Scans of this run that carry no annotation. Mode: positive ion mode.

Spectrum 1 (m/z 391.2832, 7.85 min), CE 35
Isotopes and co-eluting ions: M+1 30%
m/e | Int.
---: | ---:
148.840 | 100
166.810 | 95
149.896 | 75
279.831 | 61
261.774 | 58
351.010 | 50
379.090 | 32
278.729 | 29
192.981 | 25
321.063 | 22
375.257 | 20
336.798 | 18
260.203 | 15

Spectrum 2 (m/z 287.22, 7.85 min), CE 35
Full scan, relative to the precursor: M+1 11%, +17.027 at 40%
m/e | Int.
---: | ---:
245.926 | 100
225.129 | 74
222.975 | 55
269.332 | 43
278.192 | 42
198.790 | 32
194.986 | 20
247.178 | 18
171.116 | 13
245.174 | 12
259.082 | 9

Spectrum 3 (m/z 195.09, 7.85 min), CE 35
m/e | Int.
---: | ---:
138.012 | 100
153.932 | 11
177.020 | 7
151.075 | 4
88.868 | 3
166.924 | 3
133.020 | 3

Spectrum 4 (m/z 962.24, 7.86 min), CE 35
m/e | Int.
---: | ---:
381.226 | 100

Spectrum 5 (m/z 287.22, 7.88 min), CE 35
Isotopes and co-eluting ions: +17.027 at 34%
m/e | Int.
---: | ---:
225.152 | 100
269.233 | 95
198.787 | 66
242.953 | 57
206.891 | 54
163.053 | 35
126.897 | 29
256.076 | 20
160.985 | 20
177.113 | 13
175.144 | 12
246.152 | 10

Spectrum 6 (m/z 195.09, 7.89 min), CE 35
m/e | Int.
---: | ---:
137.985 | 100
153.891 | 11
132.994 | 9
177.041 | 5
138.896 | 5
167.087 | 2

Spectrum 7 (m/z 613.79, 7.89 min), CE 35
m/e | Int.
---: | ---:
601.168 | 100
602.196 | 67
585.963 | 40
591.307 | 22
555.217 | 19
596.305 | 17
597.527 | 17
568.057 | 8
377.838 | 6
600.151 | 5
583.610 | 5
524.286 | 3

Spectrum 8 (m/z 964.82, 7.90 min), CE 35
m/e | Int.
---: | ---:
450.776 | 100
639.281 | 29

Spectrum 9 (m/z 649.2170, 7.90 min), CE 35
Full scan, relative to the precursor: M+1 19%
m/e | Int.
---: | ---:
631.610 | 100
637.962 | 77
634.311 | 64
632.620 | 60
638.652 | 56
635.135 | 51
605.899 | 44
613.006 | 33
617.477 | 27
622.122 | 20
354.787 | 14
629.333 | 12
607.838 | 11
630.025 | 11
548.849 | 9
608.945 | 7
637.199 | 7
331.055 | 6

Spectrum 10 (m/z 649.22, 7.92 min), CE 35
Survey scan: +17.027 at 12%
m/e | Int.
---: | ---:
631.680 | 100
617.358 | 95

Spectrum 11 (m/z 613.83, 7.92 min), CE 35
m/e | Int.
---: | ---:
593.272 | 100
603.461 | 85
600.326 | 76
573.538 | 71
595.877 | 62
591.757 | 44
577.830 | 32
602.599 | 30
587.651 | 29
549.190 | 21
589.152 | 20
562.183 | 20
560.439 | 11
605.129 | 7
383.705 | 6
576.011 | 5
607.305 | 4
586.646 | 3

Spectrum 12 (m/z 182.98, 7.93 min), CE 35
m/e | Int.
---: | ---:
165.087 | 100
123.093 | 41
104.976 | 39
155.161 | 28
113.091 | 18
139.089 | 17
138.133 | 12
125.065 | 11
146.959 | 7

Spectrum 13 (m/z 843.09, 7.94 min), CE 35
m/e | Int.
---: | ---:
829.091 | 100
824.708 | 47
802.770 | 46
776.948 | 46
797.846 | 44
800.732 | 30
786.294 | 17
707.673 | 7
796.244 | 5

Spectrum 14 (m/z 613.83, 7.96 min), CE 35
m/e | Int.
---: | ---:
592.589 | 100
602.451 | 67

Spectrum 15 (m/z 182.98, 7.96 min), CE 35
m/e | Int.
---: | ---:
141.920 | 100

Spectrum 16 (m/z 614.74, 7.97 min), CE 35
m/e | Int.
---: | ---:
605.178 | 100
593.812 | 77
534.109 | 25
379.429 | 10

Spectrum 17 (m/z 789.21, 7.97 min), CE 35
m/e | Int.
---: | ---:
770.572 | 100
778.597 | 75
741.267 | 53
772.263 | 31
387.659 | 5
760.029 | 3

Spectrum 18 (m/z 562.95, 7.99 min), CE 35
m/e | Int.
---: | ---:
553.681 | 100
549.133 | 56

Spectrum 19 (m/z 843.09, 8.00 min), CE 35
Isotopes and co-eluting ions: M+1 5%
m/e | Int.
---: | ---:
830.508 | 100
744.753 | 57
834.965 | 33
802.000 | 9
816.140 | 8

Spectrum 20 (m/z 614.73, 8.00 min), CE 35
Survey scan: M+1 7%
m/e | Int.
---: | ---:
600.693 | 100
597.457 | 56
594.352 | 52
575.472 | 42
605.960 | 39
596.142 | 38
550.948 | 38
588.928 | 35
573.618 | 29
592.421 | 26
556.631 | 25
590.795 | 22
599.418 | 16
593.125 | 13
522.092 | 9
539.683 | 6
357.269 | 5
550.150 | 4

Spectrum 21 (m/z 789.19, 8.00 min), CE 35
m/e | Int.
---: | ---:
775.019 | 100
748.589 | 67
764.661 | 66
729.429 | 61
686.787 | 58
774.122 | 41
767.613 | 14
759.112 | 13
659.842 | 12
707.632 | 10

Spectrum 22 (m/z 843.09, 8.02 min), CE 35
m/e | Int.
---: | ---:
742.356 | 100
580.431 | 60
804.282 | 48
723.505 | 23
748.637 | 20
797.176 | 19

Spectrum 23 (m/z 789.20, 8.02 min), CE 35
m/e | Int.
---: | ---:
755.978 | 100
756.760 | 94
749.544 | 41
771.485 | 32
745.851 | 27
784.475 | 23
426.222 | 15
690.847 | 4

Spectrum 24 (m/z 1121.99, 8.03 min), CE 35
m/e | Int.
---: | ---:
990.156 | 100
890.097 | 23
878.250 | 20
990.920 | 12
777.916 | 9
879.200 | 8
1007.772 | 5
562.322 | 3
767.290 | 3
311.802 | 3

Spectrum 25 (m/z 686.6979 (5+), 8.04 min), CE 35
m/e | Int.
---: | ---:
1942.275 | 100
1993.220 | 76
1952.009 | 46
1998.822 | 45
675.639 | 40
1979.916 | 26
669.158 | 25
1924.753 | 25
672.167 | 18
662.794 | 18
665.094 | 18
1985.155 | 18
1820.621 | 13
1976.987 | 12
1844.995 | 12
1847.467 | 11
1731.689 | 11
1988.406 | 11

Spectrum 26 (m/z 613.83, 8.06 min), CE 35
m/e | Int.
---: | ---:
595.963 | 100
592.401 | 94
600.457 | 69
583.978 | 55
581.933 | 44
568.743 | 44
591.576 | 43
603.212 | 42
594.913 | 37
602.215 | 36
590.002 | 34
596.699 | 32
554.844 | 27
574.146 | 22
578.295 | 17
564.279 | 15
580.000 | 14
605.131 | 11

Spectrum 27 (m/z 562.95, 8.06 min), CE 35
m/e | Int.
---: | ---:
548.502 | 100
547.292 | 47
542.353 | 41
552.478 | 36
544.532 | 33
532.569 | 32
549.435 | 27
361.923 | 26
449.023 | 22
473.036 | 20
554.685 | 19
546.359 | 14
392.270 | 7
514.402 | 6
516.411 | 5
518.844 | 4
521.720 | 2

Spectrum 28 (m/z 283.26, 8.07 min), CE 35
m/e | Int.
---: | ---:
241.855 | 100
265.251 | 85
163.142 | 10
151.045 | 7
213.183 | 7
236.951 | 5
177.075 | 4
230.999 | 4
220.997 | 4
169.009 | 3
110.942 | 3
181.101 | 3
227.122 | 3
94.868 | 3
149.018 | 3
165.030 | 2
157.144 | 2
255.318 | 2

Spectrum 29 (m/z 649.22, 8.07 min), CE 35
m/e | Int.
---: | ---:
621.713 | 100
635.507 | 63
629.314 | 44
481.002 | 19
630.708 | 19
604.680 | 16
334.928 | 13
633.653 | 6
526.028 | 5

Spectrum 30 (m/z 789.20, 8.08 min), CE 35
m/e | Int.
---: | ---:
775.132 | 100
770.813 | 56
743.664 | 28

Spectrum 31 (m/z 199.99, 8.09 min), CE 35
m/e | Int.
---: | ---:
158.903 | 100

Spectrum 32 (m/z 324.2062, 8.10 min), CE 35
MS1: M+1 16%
m/e | Int.
---: | ---:
268.179 | 100
212.054 | 3

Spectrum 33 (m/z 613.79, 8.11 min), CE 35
m/e | Int.
---: | ---:
580.937 | 100
583.694 | 98
600.345 | 96
593.739 | 88
602.339 | 64
564.865 | 64
596.401 | 62
599.685 | 61
577.726 | 51
603.195 | 49
577.082 | 40
579.295 | 31
600.996 | 21
591.555 | 17
595.476 | 13
282.179 | 7

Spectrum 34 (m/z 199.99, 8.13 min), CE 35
m/e | Int.
---: | ---:
158.829 | 100

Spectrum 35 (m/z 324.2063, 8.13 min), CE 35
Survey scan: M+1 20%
m/e | Int.
---: | ---:
268.150 | 100
212.052 | 3

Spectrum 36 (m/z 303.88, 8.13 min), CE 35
m/e | Int.
---: | ---:
262.827 | 100
292.039 | 4
218.947 | 3

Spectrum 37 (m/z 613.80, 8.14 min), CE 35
m/e | Int.
---: | ---:
599.269 | 100
596.116 | 71
600.311 | 62
601.844 | 44
597.680 | 42
574.012 | 31
579.288 | 27
568.602 | 26
556.831 | 25
563.797 | 23
588.931 | 22
580.004 | 21
593.235 | 20
604.687 | 19
289.786 | 18
569.942 | 17
591.540 | 13
578.325 | 12

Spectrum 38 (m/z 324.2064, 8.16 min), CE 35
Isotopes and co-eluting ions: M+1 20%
m/e | Int.
---: | ---:
268.129 | 100
212.143 | 4

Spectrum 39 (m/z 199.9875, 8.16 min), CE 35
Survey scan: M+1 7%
m/e | Int.
---: | ---:
158.920 | 100

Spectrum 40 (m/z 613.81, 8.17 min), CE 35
m/e | Int.
---: | ---:
601.790 | 100
599.567 | 64
553.197 | 46
358.381 | 22
600.486 | 20
605.482 | 18
589.045 | 18
597.368 | 14
533.139 | 10
480.287 | 5

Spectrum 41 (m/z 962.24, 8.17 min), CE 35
m/e | Int.
---: | ---:
943.775 | 100

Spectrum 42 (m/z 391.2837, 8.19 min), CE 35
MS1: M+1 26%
m/e | Int.
---: | ---:
371.185 | 100
378.682 | 55
150.015 | 48
279.206 | 40
280.071 | 37
167.946 | 19
261.777 | 15
306.984 | 13
377.026 | 8
290.186 | 6
167.007 | 6

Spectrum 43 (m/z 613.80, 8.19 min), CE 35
m/e | Int.
---: | ---:
602.998 | 100
599.846 | 60
602.241 | 44
595.474 | 41
591.856 | 39
596.244 | 38
553.611 | 27
593.591 | 27
600.695 | 26
587.029 | 25
584.537 | 24
533.369 | 20
559.303 | 18
603.940 | 18
604.718 | 12
582.171 | 11
580.149 | 11
572.721 | 9

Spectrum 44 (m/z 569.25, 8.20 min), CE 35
m/e | Int.
---: | ---:
555.802 | 100
551.656 | 47
558.690 | 25
557.679 | 25
556.731 | 20
548.345 | 17
547.042 | 14
539.747 | 14
519.465 | 13
538.016 | 13
544.900 | 9
549.126 | 8
515.950 | 7
524.747 | 7
560.305 | 7
544.289 | 7
552.724 | 6
533.795 | 6

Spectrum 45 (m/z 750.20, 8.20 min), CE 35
m/e | Int.
---: | ---:
729.343 | 100
707.955 | 82
711.025 | 75
663.950 | 75
649.432 | 71
736.416 | 61
742.904 | 47
704.457 | 38
734.139 | 16
683.629 | 10
684.991 | 9
720.011 | 8
732.878 | 6

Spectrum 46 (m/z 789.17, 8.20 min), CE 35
m/e | Int.
---: | ---:
775.451 | 100
681.020 | 41
721.281 | 29
762.161 | 27
749.477 | 27
771.030 | 19
774.523 | 17
728.786 | 12
748.765 | 12
735.220 | 11
756.986 | 10
777.156 | 10
758.252 | 8
766.173 | 7
678.068 | 4

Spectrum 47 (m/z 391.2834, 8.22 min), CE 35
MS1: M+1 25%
m/e | Int.
---: | ---:
149.092 | 100
166.949 | 57
279.869 | 28
278.955 | 28
384.310 | 28
167.921 | 19
383.127 | 17
366.761 | 13
361.082 | 10
369.127 | 8
261.114 | 8
372.823 | 4
372.207 | 4

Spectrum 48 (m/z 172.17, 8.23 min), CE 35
m/e | Int.
---: | ---:
130.918 | 100
112.904 | 8
154.021 | 8
159.053 | 4
111.888 | 3
162.993 | 3

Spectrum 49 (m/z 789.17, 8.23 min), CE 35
m/e | Int.
---: | ---:
762.779 | 100
681.926 | 39
761.103 | 33

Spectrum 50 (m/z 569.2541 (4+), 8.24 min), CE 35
m/e | Int.
---: | ---:
1998.446 | 100
1984.629 | 56
556.022 | 44
1963.720 | 42
1995.353 | 38
1969.295 | 28
1845.645 | 26
551.393 | 24
1877.467 | 16
559.989 | 15
1997.011 | 14
1989.582 | 14
1988.772 | 13
1786.052 | 12
1820.057 | 11
1936.891 | 10
1999.876 | 10
547.282 | 8

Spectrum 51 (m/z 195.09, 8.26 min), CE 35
m/e | Int.
---: | ---:
138.047 | 100
132.980 | 8
153.881 | 7
177.035 | 6
88.875 | 3

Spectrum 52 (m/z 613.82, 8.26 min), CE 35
m/e | Int.
---: | ---:
596.153 | 100
568.688 | 81
605.175 | 49
481.846 | 45
570.657 | 43
601.897 | 31
585.240 | 30
577.010 | 30
600.066 | 27
355.303 | 22
545.583 | 20
557.667 | 18
534.933 | 17
586.881 | 15
572.705 | 14
477.777 | 10
561.509 | 8
602.789 | 7

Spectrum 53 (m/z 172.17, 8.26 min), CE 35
m/e | Int.
---: | ---:
130.954 | 100
154.033 | 11
135.821 | 3
155.073 | 2

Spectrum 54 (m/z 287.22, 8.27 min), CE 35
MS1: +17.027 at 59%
m/e | Int.
---: | ---:
269.098 | 100
206.853 | 32
224.999 | 23
257.150 | 20
162.880 | 17
246.031 | 17
223.034 | 16
270.317 | 15
231.110 | 13
125.087 | 13
161.111 | 11
251.194 | 7
175.009 | 6

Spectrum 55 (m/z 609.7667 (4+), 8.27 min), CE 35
m/e | Int.
---: | ---:
1989.872 | 100
1986.075 | 18
1977.307 | 17
1973.308 | 14
1955.473 | 9
1997.845 | 6
596.195 | 6
1991.118 | 6
1893.088 | 5
1945.244 | 5
584.619 | 5
1969.612 | 4
596.938 | 4
1851.832 | 4
1973.933 | 4
1983.838 | 4
1934.724 | 4
1998.793 | 4

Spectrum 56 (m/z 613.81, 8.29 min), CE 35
m/e | Int.
---: | ---:
600.654 | 100
585.084 | 64
595.588 | 42
542.422 | 33
572.532 | 32
603.526 | 32
592.763 | 31
584.322 | 27
599.183 | 25
597.938 | 25
589.027 | 24
559.353 | 23
602.747 | 23
525.143 | 22
577.892 | 22
555.241 | 19
426.983 | 15
482.339 | 11

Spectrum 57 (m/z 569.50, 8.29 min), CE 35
m/e | Int.
---: | ---:
555.899 | 100
551.371 | 54
558.720 | 27
547.181 | 26
548.467 | 23
552.084 | 18
557.790 | 18
556.573 | 13
542.383 | 12
543.833 | 11
530.394 | 10
560.211 | 9
537.095 | 8
553.022 | 7
543.191 | 4
515.770 | 4
515.047 | 4
520.254 | 4

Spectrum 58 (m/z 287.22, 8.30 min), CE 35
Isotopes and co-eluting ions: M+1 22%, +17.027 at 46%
m/e | Int.
---: | ---:
269.324 | 100
233.139 | 89
277.989 | 75
199.163 | 67
189.202 | 46

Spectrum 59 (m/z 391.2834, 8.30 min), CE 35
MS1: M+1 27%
m/e | Int.
---: | ---:
280.040 | 100
148.975 | 96
279.125 | 82
150.041 | 75
383.783 | 57
365.881 | 46
166.954 | 34
362.278 | 30
382.876 | 18
278.334 | 17
365.111 | 13
351.317 | 10
372.237 | 9
138.967 | 8
248.214 | 8
294.843 | 6
302.929 | 5

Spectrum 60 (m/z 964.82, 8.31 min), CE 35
m/e | Int.
---: | ---:
868.905 | 100
316.801 | 66
777.828 | 25
946.907 | 18

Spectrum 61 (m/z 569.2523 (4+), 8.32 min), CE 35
m/e | Int.
---: | ---:
1972.248 | 100
1940.192 | 49
555.979 | 39
1960.038 | 31
1942.009 | 25
551.441 | 22
557.682 | 19
1983.838 | 19
556.599 | 16
1984.711 | 15
1875.720 | 11
1951.688 | 11
543.981 | 10
548.295 | 10
552.645 | 9
1905.064 | 8
1956.486 | 7
550.133 | 7

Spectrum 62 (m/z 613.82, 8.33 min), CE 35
m/e | Int.
---: | ---:
596.640 | 100
579.267 | 70
600.117 | 64
593.738 | 64
559.783 | 57
601.627 | 46
592.453 | 38
602.351 | 28
583.164 | 27
591.734 | 24
546.268 | 16
588.852 | 15
588.171 | 15
581.932 | 14
590.994 | 13
597.254 | 8
585.153 | 6
468.320 | 5

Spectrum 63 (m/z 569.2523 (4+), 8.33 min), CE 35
m/e | Int.
---: | ---:
1986.778 | 100
1940.598 | 33
555.891 | 31
1993.188 | 23
551.400 | 18
543.999 | 17
1892.730 | 16
1932.929 | 15
1964.760 | 12
1948.100 | 11
1882.932 | 10
1965.370 | 10
1871.409 | 8
1988.054 | 7
548.818 | 6
1994.213 | 6
1930.732 | 6
1918.542 | 6

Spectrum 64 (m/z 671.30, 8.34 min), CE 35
m/e | Int.
---: | ---:
657.789 | 100
644.159 | 43
653.227 | 28
636.351 | 14
644.780 | 11
641.183 | 9
646.213 | 8
658.531 | 6
659.430 | 5
627.544 | 4
655.264 | 3
660.437 | 3

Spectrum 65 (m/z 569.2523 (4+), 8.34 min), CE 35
m/e | Int.
---: | ---:
555.860 | 100
1996.414 | 98
1990.924 | 95
1903.562 | 91
1994.094 | 66
1971.636 | 64
1931.214 | 57
551.709 | 42
1894.058 | 41
1989.615 | 38
1943.779 | 36
1945.802 | 34
556.576 | 34
1999.609 | 33
542.485 | 22
547.304 | 21
549.137 | 21
558.706 | 17

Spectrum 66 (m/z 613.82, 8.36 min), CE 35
m/e | Int.
---: | ---:
595.408 | 100
600.206 | 81
585.211 | 66
601.103 | 60
577.582 | 55
590.043 | 35
596.418 | 32
605.283 | 32
591.235 | 28
592.835 | 21
602.170 | 20
597.435 | 16
586.891 | 15
588.267 | 15
570.254 | 14
574.423 | 11
581.697 | 10
525.620 | 8

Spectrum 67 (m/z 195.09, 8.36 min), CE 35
m/e | Int.
---: | ---:
137.944 | 100
177.045 | 21
153.937 | 12
152.998 | 5
132.882 | 5
88.957 | 5
151.122 | 3
105.969 | 2

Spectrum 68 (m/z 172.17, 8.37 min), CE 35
m/e | Int.
---: | ---:
130.894 | 100
155.082 | 4
89.860 | 3
150.889 | 3

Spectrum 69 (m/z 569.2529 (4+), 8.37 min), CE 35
m/e | Int.
---: | ---:
1990.226 | 100
1944.379 | 84
555.761 | 69
1976.833 | 66
1923.666 | 62
1930.847 | 42
556.553 | 39
551.291 | 30
543.826 | 25
1884.114 | 23
1955.468 | 21
557.287 | 21
1965.851 | 19
558.221 | 19
1889.381 | 18
560.464 | 16
546.911 | 15
1998.028 | 15

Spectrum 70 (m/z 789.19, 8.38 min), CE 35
m/e | Int.
---: | ---:
775.385 | 100
720.710 | 95
754.548 | 82
762.571 | 80
695.623 | 22
750.922 | 20
527.950 | 20
776.335 | 17

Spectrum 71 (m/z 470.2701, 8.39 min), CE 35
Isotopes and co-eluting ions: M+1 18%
m/e | Int.
---: | ---:
452.373 | 100
434.306 | 79
232.165 | 33
332.358 | 30
416.320 | 18
460.828 | 14
308.354 | 14
458.379 | 12
291.152 | 11
350.261 | 11
456.909 | 10
344.255 | 10
448.857 | 10
234.119 | 7
398.424 | 7
362.425 | 7
442.339 | 7
314.251 | 7

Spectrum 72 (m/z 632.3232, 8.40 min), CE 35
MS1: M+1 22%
m/e | Int.
---: | ---:
596.470 | 100
614.631 | 66
613.883 | 61
603.611 | 30
494.465 | 26
620.014 | 25
578.461 | 20
610.690 | 20
394.372 | 18
232.214 | 16
618.878 | 13
291.347 | 12
618.272 | 12
622.066 | 12
621.082 | 10
607.937 | 10
470.452 | 10
396.243 | 9

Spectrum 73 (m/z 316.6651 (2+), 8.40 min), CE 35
m/e | Int.
---: | ---:
307.729 | 100
298.680 | 23
226.645 | 5
452.342 | 3
470.333 | 3
235.630 | 2

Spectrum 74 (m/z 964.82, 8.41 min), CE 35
m/e | Int.
---: | ---:
918.330 | 100
885.363 | 62
889.267 | 18
875.974 | 15

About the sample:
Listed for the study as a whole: food metagenome, blank sample
Instrument: LTQ-FT (Thermo Fisher Scientific)
Sample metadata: organism: food metagenome; food: Honey
Study: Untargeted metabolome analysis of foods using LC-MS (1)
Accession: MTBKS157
